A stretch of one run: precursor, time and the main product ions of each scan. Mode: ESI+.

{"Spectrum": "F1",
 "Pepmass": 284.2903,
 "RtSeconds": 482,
 "mz": [99.116, 240.263, 243.882, 244.029, 249.168, 279.899, 282.274, 284.291],
 "abundance": [100, 62, 51, 15, 42, 75, 72, 37]}

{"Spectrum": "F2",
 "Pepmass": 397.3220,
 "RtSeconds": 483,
 "mz": [80.945, 100.050, 162.908, 175.013, 187.092, 214.249, 228.141, 228.269, 229.272, 295.087, 320.314, 323.262, 333.810, 336.238, 361.141, 368.914, 395.262, 397.327],
 "abundance": [1, 1, 1, 1, 1, 2, 1, 2, 1, 1, 1, 1, 1, 1, 1, 1, 1, 100]}

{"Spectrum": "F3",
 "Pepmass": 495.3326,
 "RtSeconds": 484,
 "mz": [81.029, 83.083, 101.094, 115.109, 117.085, 133.080, 193.140, 203.105, 207.118, 211.130, 213.077, 243.173, 289.243, 299.922, 301.214, 334.202, 373.771, 374.724, 441.322, 480.107, 484.356, 493.327, 495.340],
 "abundance": [2, 2, 2, 9, 2, 2, 2, 2, 2, 2, 2, 3, 2, 3, 2, 2, 3, 4, 2, 2, 4, 2, 100]}

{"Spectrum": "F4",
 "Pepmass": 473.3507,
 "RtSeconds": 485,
 "mz": [87.041, 101.095, 115.109, 117.089, 118.093, 159.120, 171.007, 173.117, 173.150, 174.138, 175.131, 176.138, 177.141, 197.011, 217.959, 233.173, 291.217, 292.216, 309.220, 425.305],
 "abundance": [3, 8, 44, 100, 3, 5, 3, 3, 28, 3, 63, 8, 4, 3, 3, 39, 24, 4, 5, 4]}

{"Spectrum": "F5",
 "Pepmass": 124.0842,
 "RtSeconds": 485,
 "mz": [115.959, 116.974, 124.085],
 "abundance": [10, 8, 100]}

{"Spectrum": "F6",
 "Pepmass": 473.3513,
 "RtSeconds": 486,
 "mz": [97.101, 99.079, 101.095, 102.097, 108.081, 115.071, 115.109, 116.113, 117.089, 118.095, 133.087, 136.988, 137.059, 159.140, 166.123, 173.152, 173.189, 174.150, 175.130, 176.133, 188.132, 193.144, 195.147, 199.125, 204.152, 231.189, 232.196, 233.172, 234.174, 235.176, 249.214, 291.217, 349.264, 367.286, 407.295, 425.307],
 "abundance": [4, 9, 11, 6, 6, 8, 50, 10, 100, 10, 10, 4, 4, 6, 5, 55, 4, 7, 61, 14, 6, 5, 4, 4, 5, 5, 8, 45, 6, 4, 4, 13, 15, 9, 6, 7]}

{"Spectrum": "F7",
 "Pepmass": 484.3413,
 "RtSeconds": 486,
 "mz": [81.029, 82.034, 89.060, 99.084, 115.110, 116.114, 117.089, 133.082, 173.151, 174.152, 175.130, 176.129, 177.113, 183.187, 185.131, 214.152, 231.164, 231.194, 233.171, 289.236, 291.221, 313.193, 347.278, 349.261, 369.250, 371.237, 372.247, 407.299, 427.303, 429.275, 482.528],
 "abundance": [41, 6, 18, 10, 68, 11, 49, 13, 100, 12, 19, 8, 13, 6, 21, 18, 10, 36, 9, 24, 8, 7, 11, 10, 9, 17, 8, 9, 11, 10, 6]}

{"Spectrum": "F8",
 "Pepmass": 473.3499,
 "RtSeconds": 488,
 "mz": [97.098, 99.076, 101.093, 115.074, 115.110, 116.076, 116.129, 117.090, 118.093, 133.081, 135.105, 155.098, 173.153, 174.154, 175.095, 175.132, 176.133, 178.115, 188.125, 192.166, 215.146, 232.134, 233.172, 234.177, 252.194, 291.218, 310.240, 349.255, 427.325],
 "abundance": [7, 12, 4, 8, 62, 4, 3, 100, 13, 8, 5, 5, 43, 9, 4, 92, 9, 3, 7, 4, 4, 5, 27, 6, 4, 8, 3, 9, 4]}

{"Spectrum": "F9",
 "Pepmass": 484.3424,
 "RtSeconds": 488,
 "mz": [81.030, 115.110, 117.088, 118.093, 133.083, 159.134, 160.964, 173.152, 174.156, 175.133, 185.133, 214.152, 231.195, 233.172, 243.179, 272.191, 273.163, 289.237, 291.222, 307.242, 311.211, 347.274, 348.279, 369.264, 369.285, 371.239, 427.293, 429.278, 445.300],
 "abundance": [43, 60, 45, 6, 7, 5, 4, 100, 7, 21, 15, 18, 35, 17, 6, 8, 7, 11, 5, 5, 7, 23, 7, 8, 6, 19, 11, 12, 6]}

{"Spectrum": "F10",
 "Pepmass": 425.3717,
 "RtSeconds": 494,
 "mz": [105.071, 107.078, 121.096, 122.103, 139.110, 149.131, 189.161, 201.128, 203.182, 205.210, 214.178, 219.203, 220.060, 230.200, 231.209, 232.179, 244.838, 247.234, 259.241, 271.211, 294.768, 309.319, 325.277, 339.140, 342.727, 351.298, 403.257, 403.352, 407.357, 423.313, 423.345, 425.370],
 "abundance": [14, 3, 10, 12, 8, 13, 25, 12, 7, 11, 12, 11, 11, 9, 23, 6, 9, 14, 11, 8, 7, 14, 8, 2, 8, 9, 11, 9, 7, 23, 6, 100]}

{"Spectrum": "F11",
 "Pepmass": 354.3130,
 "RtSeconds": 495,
 "mz": [75.024, 99.061, 101.039, 111.059, 111.118, 115.054, 121.063, 129.067, 133.079, 143.091, 147.082, 149.108, 154.164, 184.062, 195.170, 228.116, 245.226, 255.211, 267.246, 293.259, 295.276, 313.290, 314.290, 314.862, 331.168, 331.300, 331.338, 332.306, 333.295, 337.327, 349.309, 350.253, 350.310, 352.397, 354.314],
 "abundance": [4, 7, 5, 6, 4, 5, 3, 5, 2, 2, 6, 4, 3, 2, 3, 2, 2, 3, 5, 2, 4, 17, 7, 2, 2, 52, 7, 13, 3, 4, 7, 4, 2, 3, 100]}

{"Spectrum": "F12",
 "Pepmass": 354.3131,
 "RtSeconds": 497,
 "mz": [99.060, 113.074, 115.058, 129.074, 131.087, 132.090, 145.098, 147.083, 225.189, 243.208, 251.275, 253.227, 264.238, 295.275, 296.283, 312.329, 313.296, 314.296, 315.292, 316.086, 318.234, 331.300, 331.362, 332.302, 333.300, 349.306, 352.272, 354.314],
 "abundance": [11, 4, 3, 6, 3, 7, 5, 5, 5, 3, 4, 5, 4, 4, 3, 4, 25, 9, 3, 5, 3, 90, 4, 23, 8, 3, 3, 100]}

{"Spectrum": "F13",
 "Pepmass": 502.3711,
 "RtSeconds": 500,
 "mz": [85.098, 89.058, 99.079, 101.094, 115.074, 115.109, 117.089, 118.092, 133.083, 157.118, 166.088, 173.152, 175.132, 176.133, 177.109, 188.102, 210.115, 233.173, 291.217, 333.184, 334.191, 349.252, 377.211, 421.245, 482.263],
 "abundance": [3, 18, 4, 8, 8, 43, 100, 7, 13, 4, 7, 36, 60, 9, 8, 4, 7, 42, 14, 4, 3, 7, 4, 4, 3]}

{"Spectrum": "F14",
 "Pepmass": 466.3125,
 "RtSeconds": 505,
 "mz": [89.058, 99.113, 103.079, 133.086, 134.092, 139.066, 173.080, 179.113, 239.219, 245.049, 266.172, 286.006, 297.956, 301.067, 310.190, 329.686, 353.796, 354.323, 393.203, 425.386, 431.815, 449.349, 450.242, 455.823, 460.024],
 "abundance": [87, 55, 74, 96, 58, 56, 82, 83, 86, 82, 41, 73, 45, 48, 54, 74, 34, 34, 100, 35, 41, 39, 50, 85, 22]}

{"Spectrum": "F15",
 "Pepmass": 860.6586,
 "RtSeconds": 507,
 "mz": [133.082, 141.097, 173.147, 175.132, 215.008, 223.146, 231.193, 233.173, 267.176, 291.239, 311.202, 341.333, 347.269, 359.252, 427.312, 472.715, 497.358, 527.291, 600.334, 601.378, 614.453, 649.906, 657.090, 728.519, 777.563, 777.713, 778.584, 780.594, 799.609, 800.605, 801.605, 811.492, 813.508, 843.612, 858.832, 860.663],
 "abundance": [12, 15, 10, 12, 10, 25, 17, 12, 11, 12, 10, 9, 11, 11, 10, 10, 13, 10, 11, 11, 10, 10, 14, 11, 57, 12, 19, 12, 31, 27, 9, 11, 15, 9, 12, 100]}

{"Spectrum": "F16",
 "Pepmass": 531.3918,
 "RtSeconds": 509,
 "mz": [99.076, 101.092, 115.074, 115.109, 116.112, 117.089, 118.092, 119.096, 173.150, 174.155, 175.130, 176.135, 231.190, 233.171, 251.183, 291.212, 292.218, 349.256, 407.288, 425.308, 465.338],
 "abundance": [5, 6, 15, 65, 4, 100, 8, 3, 52, 8, 77, 10, 5, 40, 3, 20, 3, 8, 7, 4, 5]}

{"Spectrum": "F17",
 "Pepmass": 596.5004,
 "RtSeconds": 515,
 "mz": [89.057, 127.148, 133.082, 165.928, 177.114, 187.005, 190.991, 223.027, 226.944, 227.247, 228.124, 281.047, 297.086, 300.032, 300.731, 324.239, 324.284, 342.759, 372.197, 430.989, 434.283, 454.038, 463.197, 473.422, 490.305, 531.649, 531.956, 535.453, 537.146, 567.391, 578.521, 579.425, 579.489, 580.471, 594.882, 596.505],
 "abundance": [11, 9, 21, 5, 12, 12, 7, 10, 7, 8, 7, 9, 6, 10, 9, 7, 6, 6, 9, 6, 9, 7, 6, 7, 6, 6, 6, 11, 8, 8, 5, 7, 31, 6, 9, 100]}

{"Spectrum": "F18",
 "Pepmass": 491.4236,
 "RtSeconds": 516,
 "mz": [95.082, 97.098, 98.983, 114.127, 127.151, 133.084, 134.093, 141.161, 151.093, 155.176, 157.933, 177.105, 186.955, 195.120, 228.119, 239.148, 240.148, 253.290, 257.217, 267.264, 297.312, 341.335, 365.243, 385.368, 440.170, 447.408, 448.430, 449.753, 452.336, 453.013, 461.715, 475.355, 475.383, 487.809, 489.096, 491.430],
 "abundance": [5, 5, 6, 1, 7, 22, 4, 4, 5, 4, 1, 7, 3, 3, 3, 28, 4, 1, 3, 4, 3, 5, 3, 6, 5, 16, 3, 2, 3, 3, 1, 3, 3, 3, 2, 100]}

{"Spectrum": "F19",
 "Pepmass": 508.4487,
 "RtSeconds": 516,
 "mz": [80.945, 129.089, 133.088, 134.087, 151.096, 157.113, 171.135, 177.093, 225.214, 228.110, 239.143, 279.194, 282.815, 298.279, 316.791, 323.230, 363.169, 447.394, 464.137, 465.377, 491.292, 491.429, 491.486, 492.219, 492.372, 492.431, 493.454, 501.379, 506.293],
 "abundance": [9, 12, 11, 13, 8, 13, 9, 6, 6, 7, 25, 12, 7, 7, 6, 7, 7, 10, 4, 10, 11, 100, 10, 4, 9, 16, 10, 13, 6]}

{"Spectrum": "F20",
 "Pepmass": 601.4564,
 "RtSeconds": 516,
 "mz": [97.065, 124.082, 173.111, 180.984, 193.153, 206.892, 228.049, 228.118, 240.047, 241.209, 283.260, 284.270, 300.022, 303.239, 317.214, 348.195, 395.009, 423.662, 436.825, 491.311, 503.321, 527.272, 557.086, 563.334, 598.411, 598.496, 599.395, 599.444, 599.488, 601.460],
 "abundance": [6, 4, 3, 5, 6, 4, 6, 10, 5, 5, 4, 5, 6, 2, 4, 2, 3, 4, 2, 2, 5, 4, 6, 3, 5, 7, 7, 4, 4, 100]}

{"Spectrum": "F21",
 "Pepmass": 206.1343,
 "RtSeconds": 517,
 "mz": [76.077, 77.082, 102.052, 113.058, 170.118, 188.105, 188.130, 189.130, 206.137],
 "abundance": [5, 4, 13, 5, 5, 4, 12, 5, 100]}

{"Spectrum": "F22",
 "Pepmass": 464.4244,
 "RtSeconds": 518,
 "mz": [80.971, 133.086, 151.094, 152.110, 161.117, 205.138, 214.129, 228.121, 228.204, 249.178, 283.042, 294.023, 381.092, 385.798, 403.374, 403.419, 403.471, 404.370, 404.439, 405.375, 429.097, 445.719, 447.404, 448.422, 449.416, 450.677, 464.428],
 "abundance": [11, 28, 16, 13, 11, 17, 7, 5, 12, 11, 17, 12, 8, 13, 100, 6, 6, 14, 9, 6, 5, 4, 48, 10, 22, 4, 12]}

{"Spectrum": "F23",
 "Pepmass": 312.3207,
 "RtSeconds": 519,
 "mz": [199.141, 295.290, 310.309, 312.323],
 "abundance": [5, 6, 5, 100]}

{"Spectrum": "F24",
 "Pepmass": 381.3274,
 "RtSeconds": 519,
 "mz": [175.035, 184.084, 188.090, 211.056, 219.155, 261.192, 271.225, 272.018, 282.270, 298.345, 345.236, 353.125, 379.190, 379.253, 381.331],
 "abundance": [4, 2, 8, 6, 5, 6, 6, 5, 3, 6, 5, 4, 5, 7, 100]}

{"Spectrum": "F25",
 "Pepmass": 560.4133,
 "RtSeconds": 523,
 "mz": [99.078, 101.094, 115.073, 115.110, 116.114, 117.089, 118.094, 159.137, 173.152, 174.152, 175.131, 176.136, 231.193, 233.173, 291.218, 292.220, 349.259, 350.257, 407.302, 465.340],
 "abundance": [4, 13, 10, 59, 7, 100, 6, 3, 58, 4, 79, 9, 5, 31, 13, 5, 8, 3, 5, 3]}

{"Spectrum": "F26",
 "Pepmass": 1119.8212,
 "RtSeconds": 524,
 "mz": [101.095, 115.109, 117.091, 118.096, 157.122, 159.137, 173.150, 174.157, 175.130, 192.163, 231.193, 232.200, 249.208, 289.236, 290.237, 291.212, 307.249, 347.277, 348.281, 405.319, 406.315, 407.292, 463.361, 521.399, 523.380, 523.448, 541.387, 583.381, 583.431, 639.463, 813.593, 872.633, 965.574, 1060.536, 1117.973, 1119.822],
 "abundance": [13, 65, 11, 7, 5, 6, 100, 16, 7, 4, 73, 10, 10, 35, 7, 5, 7, 40, 12, 16, 10, 9, 6, 9, 5, 4, 6, 6, 4, 5, 4, 5, 4, 4, 5, 51]}

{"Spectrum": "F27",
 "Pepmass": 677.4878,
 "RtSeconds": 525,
 "mz": [159.139, 170.072, 186.081, 199.096, 199.133, 209.115, 228.121, 272.154, 273.203, 287.125, 287.148, 290.144, 294.322, 303.129, 304.142, 351.876, 380.251, 404.283, 424.503, 449.956, 451.750, 465.239, 512.337, 557.407, 574.411, 588.387, 591.375, 592.403, 604.448, 629.455, 674.497, 674.966, 675.363, 675.528, 675.977, 677.496],
 "abundance": [2, 2, 1, 2, 1, 2, 2, 1, 2, 2, 2, 2, 1, 2, 2, 1, 2, 2, 1, 1, 1, 2, 1, 1, 2, 2, 1, 2, 1, 1, 2, 2, 1, 2, 1, 100]}

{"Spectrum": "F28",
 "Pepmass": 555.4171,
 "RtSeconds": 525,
 "mz": [117.089, 224.064, 227.200, 228.120, 299.342, 307.211, 320.879, 344.764, 371.063, 387.819, 399.724, 407.339, 444.688, 456.274, 464.693, 498.400, 507.484, 508.391, 512.343, 513.398, 527.869, 535.503, 548.052, 551.615, 552.355, 552.623, 553.196, 553.389, 553.644, 555.421],
 "abundance": [4, 3, 4, 5, 3, 2, 4, 5, 5, 4, 2, 5, 3, 3, 4, 9, 1, 4, 1, 7, 4, 5, 3, 2, 5, 12, 5, 3, 5, 100]}

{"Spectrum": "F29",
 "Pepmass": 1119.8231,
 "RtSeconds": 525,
 "mz": [101.093, 115.111, 116.115, 117.090, 159.132, 173.152, 174.152, 175.136, 231.194, 232.196, 247.182, 249.196, 286.113, 289.242, 290.239, 291.217, 308.243, 347.281, 350.263, 398.083, 405.315, 407.301, 421.319, 423.352, 463.359, 465.349, 521.397, 579.440, 582.405, 583.398, 637.497, 713.528, 813.585, 835.907, 925.125, 1119.837],
 "abundance": [8, 37, 6, 15, 9, 100, 11, 8, 79, 17, 6, 8, 8, 24, 9, 20, 6, 15, 6, 6, 20, 10, 6, 7, 10, 8, 10, 5, 17, 8, 8, 6, 6, 6, 7, 40]}

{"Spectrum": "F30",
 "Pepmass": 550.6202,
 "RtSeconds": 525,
 "mz": [98.103, 116.112, 169.194, 172.143, 192.980, 226.095, 282.276, 283.174, 297.965, 298.347, 298.740, 299.349, 336.782, 345.019, 347.300, 371.180, 383.295, 384.154, 425.093, 471.365, 477.256, 523.061, 532.124, 547.390, 547.426, 548.257],
 "abundance": [27, 16, 10, 18, 11, 18, 15, 22, 9, 100, 6, 27, 15, 14, 18, 14, 19, 13, 11, 14, 9, 9, 17, 22, 9, 7]}

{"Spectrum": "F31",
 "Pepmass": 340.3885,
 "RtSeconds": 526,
 "mz": [97.064, 123.112, 139.144, 178.898, 192.186, 202.019, 209.112, 247.235, 256.252, 295.177, 299.783, 305.311, 324.698, 338.339, 340.393],
 "abundance": [6, 4, 2, 3, 5, 3, 2, 4, 3, 3, 4, 2, 1, 18, 100]}

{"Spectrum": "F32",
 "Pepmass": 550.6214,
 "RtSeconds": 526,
 "mz": [109.101, 157.080, 183.206, 196.184, 202.163, 214.091, 228.125, 262.252, 266.249, 267.037, 271.256, 281.112, 282.286, 284.814, 285.280, 285.721, 296.256, 298.349, 299.293, 305.062, 345.204, 377.132, 393.422, 413.153, 423.335, 502.769, 503.294, 512.111, 534.501, 537.428, 547.434, 548.552, 550.627],
 "abundance": [2, 1, 1, 2, 1, 1, 1, 1, 1, 1, 2, 1, 2, 1, 2, 2, 2, 14, 1, 1, 1, 1, 2, 1, 1, 1, 2, 1, 1, 1, 2, 2, 100]}

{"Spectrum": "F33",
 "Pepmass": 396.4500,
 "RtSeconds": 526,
 "mz": [184.890, 209.229, 214.253, 228.122, 228.158, 228.263, 229.123, 253.103, 253.155, 261.158, 327.836, 339.339, 376.325, 393.758],
 "abundance": [17, 19, 24, 100, 23, 13, 27, 5, 15, 15, 13, 13, 30, 11]}

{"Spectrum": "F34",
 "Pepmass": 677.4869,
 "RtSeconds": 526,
 "mz": [80.945, 123.039, 140.071, 145.120, 175.110, 188.024, 199.093, 213.140, 227.132, 228.120, 234.042, 271.153, 293.863, 318.779, 320.109, 348.186, 364.242, 373.154, 414.278, 461.345, 465.223, 466.242, 483.813, 491.331, 500.980, 546.481, 555.426, 611.447, 624.396, 674.459, 674.584, 674.662, 675.478, 675.540, 675.576, 675.944],
 "abundance": [55, 58, 86, 84, 51, 49, 66, 64, 100, 67, 54, 63, 46, 50, 66, 87, 43, 43, 49, 49, 54, 38, 62, 62, 94, 62, 69, 57, 70, 63, 66, 55, 58, 41, 71, 53]}

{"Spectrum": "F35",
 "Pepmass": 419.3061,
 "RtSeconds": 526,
 "mz": [85.099, 116.103, 125.077, 127.146, 149.021, 150.026, 180.857, 190.891, 194.085, 221.146, 228.128, 228.764, 231.916, 275.163, 293.139, 293.170, 293.236, 359.028, 401.267, 417.194, 417.240],
 "abundance": [54, 16, 10, 47, 100, 26, 10, 4, 12, 10, 5, 7, 6, 18, 19, 26, 10, 6, 9, 8, 7]}

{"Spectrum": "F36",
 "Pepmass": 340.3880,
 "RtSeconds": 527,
 "mz": [111.120, 115.099, 129.105, 166.833, 226.211, 228.215, 283.256, 321.321, 335.941, 338.336],
 "abundance": [20, 16, 7, 6, 15, 14, 8, 11, 6, 100]}

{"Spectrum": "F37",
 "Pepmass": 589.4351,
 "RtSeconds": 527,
 "mz": [85.098, 97.062, 115.071, 115.111, 117.091, 118.090, 119.102, 155.099, 173.154, 175.128, 176.135, 190.058, 190.153, 191.124, 231.191, 233.174, 251.187, 291.228, 313.301, 337.800, 338.797, 342.098, 349.263, 352.242, 407.304, 411.156, 418.894, 463.321, 467.323, 555.433, 585.792, 587.424, 587.538],
 "abundance": [27, 17, 19, 100, 53, 19, 25, 9, 52, 38, 58, 16, 16, 16, 48, 50, 18, 38, 13, 14, 20, 15, 12, 17, 17, 16, 25, 16, 17, 15, 11, 15, 96]}

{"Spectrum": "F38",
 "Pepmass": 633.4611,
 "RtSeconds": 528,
 "mz": [83.086, 145.114, 157.124, 180.868, 215.063, 244.132, 271.258, 296.111, 373.096, 395.418, 435.013, 443.253, 465.344, 466.893, 472.270, 484.252, 495.426, 496.951, 508.332, 541.430, 545.832, 547.361, 549.372, 585.072, 626.492, 630.410, 630.790, 631.422, 633.463],
 "abundance": [3, 7, 5, 7, 4, 5, 4, 5, 3, 4, 5, 3, 6, 3, 6, 6, 6, 4, 4, 3, 5, 4, 3, 6, 4, 6, 4, 4, 100]}

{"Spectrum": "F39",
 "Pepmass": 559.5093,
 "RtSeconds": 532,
 "mz": [97.059, 115.082, 117.090, 173.153, 174.136, 190.902, 228.116, 235.965, 263.135, 272.190, 279.215, 283.000, 283.161, 291.212, 338.848, 342.769, 355.936, 364.313, 366.142, 389.272, 392.935, 414.240, 480.814, 511.990, 533.721, 557.004, 557.451, 559.516],
 "abundance": [2, 3, 1, 2, 2, 2, 1, 2, 1, 3, 1, 1, 1, 2, 1, 2, 2, 1, 1, 2, 1, 1, 2, 1, 2, 1, 2, 100]}

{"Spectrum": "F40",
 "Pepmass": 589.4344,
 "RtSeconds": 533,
 "mz": [99.079, 101.095, 115.074, 115.110, 116.112, 117.089, 118.092, 157.120, 159.135, 173.151, 174.155, 175.131, 176.133, 231.195, 233.172, 234.173, 291.214, 292.219, 349.257, 407.298, 465.334],
 "abundance": [3, 9, 9, 68, 7, 100, 6, 3, 3, 81, 9, 69, 8, 7, 45, 4, 18, 3, 13, 6, 3]}

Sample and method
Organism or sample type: Homo sapiens
Instrument: maXis
Preparation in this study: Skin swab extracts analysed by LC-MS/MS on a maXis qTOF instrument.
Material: skin swab extract
Project: skin swabs
Keywords: skin swabs, lesions
